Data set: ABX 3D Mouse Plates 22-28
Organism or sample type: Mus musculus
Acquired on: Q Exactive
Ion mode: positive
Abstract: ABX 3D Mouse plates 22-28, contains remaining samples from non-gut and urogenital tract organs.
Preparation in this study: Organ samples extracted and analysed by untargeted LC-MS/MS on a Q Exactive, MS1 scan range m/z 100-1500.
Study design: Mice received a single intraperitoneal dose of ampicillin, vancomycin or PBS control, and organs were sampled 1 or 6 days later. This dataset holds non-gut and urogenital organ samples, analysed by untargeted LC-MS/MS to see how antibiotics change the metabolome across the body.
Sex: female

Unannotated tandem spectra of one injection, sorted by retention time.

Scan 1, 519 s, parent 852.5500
184.0731 100
86.0964 25
146.9815 18
60.0812 3
185.0760 3
186.9230 2
104.1070 2
408.0399 2
610.7595 2
51.0401 2

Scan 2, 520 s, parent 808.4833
184.0731 100
167.9793 25
86.0963 16
124.9372 14
185.0766 13
81.0698 5
264.2682 4
185.9897 4
79.0544 4
71.0857 4
415.2206 4
67.0543 4
95.0851 4
373.2075 3
133.1009 3
60.0810 3
111.0438 3
714.0660 3

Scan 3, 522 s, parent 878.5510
184.0732 100
86.0965 91
146.9817 39
176.0537 8
74.9012 7
622.1439 7
474.9264 7
263.2955 6
87.0999 6
62.8897 5
63.8894 5

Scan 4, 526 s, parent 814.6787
184.0731 100
264.2681 24
86.0964 13
124.9998 4
282.2793 2
252.2672 2
104.1067 2
164.0085 2
120.9661 2
60.0810 2
81.0702 1
185.0766 1
95.0852 1
57.0702 1
324.8056 1
62.8997 1
87.0998 1
308.2862 1

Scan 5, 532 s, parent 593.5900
310.3092 100
309.3256 22
327.3354 11
184.0731 7
311.3130 7
402.3327 7
338.3392 6
104.0671 5

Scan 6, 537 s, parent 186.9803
88.0213 100
83.0854 26
122.9646 10
116.1068 9

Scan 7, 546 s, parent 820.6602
184.0730 100
86.0963 16
185.0766 16
124.9995 4
741.0567 3
146.9811 2
393.2065 2
133.9298 2
378.2247 2
167.1241 2
249.0235 2
483.4591 2
120.8678 2

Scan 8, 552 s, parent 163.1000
163.0975 100
113.9635 93
131.9741 35
72.9373 23
122.0708 10
90.9474 10
105.0332 4
123.0915 3
136.0862 3
89.9392 3
94.0654 2
71.9293 2
133.1419 2
138.9765 2
108.9571 2
55.9347 2
82.0287 2

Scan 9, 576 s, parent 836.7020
264.2680 100
292.2996 27
252.2684 12
282.2782 7
265.2715 7
95.0855 4
109.1010 4
81.0700 3
82.0651 3
135.1167 3
67.0542 2
280.3009 2
91.9145 2
377.2328 2
93.0695 2
375.1287 2
189.8154 2
69.0700 2

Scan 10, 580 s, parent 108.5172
67.0543 100
81.0700 80
90.9220 54

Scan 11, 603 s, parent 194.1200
194.1165 100
135.0436 50
58.0655 21
112.9471 5
97.0498 4
81.9992 4

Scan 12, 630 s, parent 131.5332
88.0042 100
97.0094 52
121.9658 23
115.9640 22
62.9294 22
89.0018 20
98.0070 12
116.9717 11
57.9352 9
117.9592 5
61.9280 2
78.9990 1
111.0203 1
94.0040 1
106.0406 1
105.0757 1

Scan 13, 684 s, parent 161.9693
102.9813 100

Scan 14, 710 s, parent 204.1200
113.9635 100
131.9740 36
112.9666 22
154.9901 10
122.0710 6
72.9373 6
116.9515 5
130.9771 5
163.0971 4
187.0982 4
90.9476 3
162.1024 3
180.9552 3
111.9682 2
71.9405 2
134.9618 2
186.1022 2
